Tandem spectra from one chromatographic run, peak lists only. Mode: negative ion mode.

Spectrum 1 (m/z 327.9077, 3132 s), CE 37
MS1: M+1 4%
126.9054|1.00
70.8289|0.04

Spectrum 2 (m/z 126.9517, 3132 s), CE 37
126.9054|1.00
127.0488|0.01

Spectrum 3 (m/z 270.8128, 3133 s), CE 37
126.9054|1.00

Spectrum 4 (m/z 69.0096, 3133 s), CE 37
69.0095|1.00
56.2611|0.42
66.4240|0.41

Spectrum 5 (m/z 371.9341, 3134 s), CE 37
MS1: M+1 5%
126.9054|1.00

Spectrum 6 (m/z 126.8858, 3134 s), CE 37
126.9053|1.00
127.0493|0.01

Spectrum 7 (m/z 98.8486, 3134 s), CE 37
82.9544|1.00
98.8488|0.26

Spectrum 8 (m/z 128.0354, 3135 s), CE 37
128.0355|1.00
71.3287|0.89
104.4725|0.22
72.3488|0.20
64.4676|0.20
63.9045|0.18
118.7138|0.17
112.8024|0.16
110.3590|0.16

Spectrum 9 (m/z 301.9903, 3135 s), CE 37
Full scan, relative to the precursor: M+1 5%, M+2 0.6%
126.9053|1.00
113.7814|0.06
185.4105|0.06
96.8818|0.06
172.4054|0.06

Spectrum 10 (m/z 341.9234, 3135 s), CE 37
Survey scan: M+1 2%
126.9054|1.00

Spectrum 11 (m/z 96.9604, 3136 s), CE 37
96.9605|1.00
73.0275|0.05
79.9577|0.05
88.9905|0.02

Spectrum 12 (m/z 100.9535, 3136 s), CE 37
84.9514|1.00

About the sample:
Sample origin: Mus musculus
Acquired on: Thermo Q Exactive Plus Orbitrap
Preparation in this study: Hepatocytes extracted on dry ice with 80:20 methanol:water, dried, reconstituted in acetonitrile:methanol:water; mixed mode HILICpak VT50 2D column, Q Exactive Plus, negative ESI, full MS 65-975 m/z.
Sample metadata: genotype: wild type; treatment: 5 mM glutamine resupply after glutamine-free medium; material: primary hepatocytes; time: 60 min after glutamine; chromatography: Other; HILICpak VT50 2D column (150 mm x 2.0 mm, 5 µm particle size, Shodex, Japan)
Project: GLS2KO vs WT mouse hepatocytes
